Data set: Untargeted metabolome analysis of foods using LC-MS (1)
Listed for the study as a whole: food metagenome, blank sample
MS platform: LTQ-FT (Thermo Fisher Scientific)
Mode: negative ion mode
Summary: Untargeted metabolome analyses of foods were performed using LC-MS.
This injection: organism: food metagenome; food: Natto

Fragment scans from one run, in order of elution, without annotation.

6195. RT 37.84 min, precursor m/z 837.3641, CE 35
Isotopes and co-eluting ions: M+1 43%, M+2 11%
strong (>30%): 589.315 775.323 793.434 819.348
medium (5-30%): 571.380 718.444 736.436 757.462 801.403
weak (<5%): 621.502

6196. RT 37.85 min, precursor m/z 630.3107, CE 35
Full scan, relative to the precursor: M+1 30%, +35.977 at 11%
strong (>30%): 612.379
medium (5-30%): 582.403 594.399 600.437 611.409

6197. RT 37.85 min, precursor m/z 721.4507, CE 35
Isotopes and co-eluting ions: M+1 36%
strong (>30%): 702.570 703.416
medium (5-30%): 477.390 676.435 677.466 690.411 704.309 711.748
weak (<5%): 591.261 592.509 605.231 691.347 712.526

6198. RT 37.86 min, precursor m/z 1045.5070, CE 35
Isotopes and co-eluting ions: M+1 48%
strong (>30%): 797.451 1001.554 1027.418
medium (5-30%): 698.455 753.530 767.707 779.394 785.371 803.424 908.560 926.569 944.617 953.577 965.625 983.422 997.413 1009.565 1015.370

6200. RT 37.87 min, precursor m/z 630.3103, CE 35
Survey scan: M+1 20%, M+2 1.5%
strong (>30%): 612.396
medium (5-30%): 582.423 594.417 600.414 611.437

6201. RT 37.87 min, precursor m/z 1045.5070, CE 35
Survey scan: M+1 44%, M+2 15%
strong (>30%): 797.489 983.468 1001.525 1027.441
medium (5-30%): 698.491 753.434 779.423 785.295 803.479 908.561 926.496 944.546 965.589 997.477 1009.505 1015.464
weak (<5%): 587.426 767.417

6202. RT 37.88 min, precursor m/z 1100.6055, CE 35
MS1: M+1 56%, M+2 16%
strong (>30%): 886.503 995.542 1082.545
medium (5-30%): 694.532 712.438 713.534 787.527 861.556 904.534 936.616 966.577 984.573 1013.610 1038.529 1052.487 1070.699 1081.787
weak (<5%): 799.647 856.674 977.458 1064.580

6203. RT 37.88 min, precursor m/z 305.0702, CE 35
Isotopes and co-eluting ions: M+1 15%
strong (>30%): 225.191

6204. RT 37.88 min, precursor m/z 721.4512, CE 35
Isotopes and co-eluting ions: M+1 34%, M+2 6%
strong (>30%): 702.503 703.434
medium (5-30%): 477.291 659.270 676.562 677.516 690.565 691.431 712.169
weak (<5%): 592.425

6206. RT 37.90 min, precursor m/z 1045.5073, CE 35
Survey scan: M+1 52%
strong (>30%): 797.461 983.496 1001.582 1027.445
medium (5-30%): 698.450 753.558 767.452 779.499 785.382 803.442 926.498 944.593 965.594 997.562 1009.448 1015.450
weak (<5%): 755.529 908.448

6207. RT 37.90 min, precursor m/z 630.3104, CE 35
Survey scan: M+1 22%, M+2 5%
strong (>30%): 612.369
medium (5-30%): 582.380 594.440 600.440 611.343

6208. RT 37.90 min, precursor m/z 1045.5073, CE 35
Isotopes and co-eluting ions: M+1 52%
strong (>30%): 797.451 984.518 1002.556 1010.463 1027.498 1028.575
medium (5-30%): 698.550 754.378 767.433 768.521 779.367 780.532 785.612 798.467 803.427 926.451 927.528 944.622 945.542 954.523 966.493 983.558 997.574 998.559 1001.624 1009.489 1015.429 1016.472
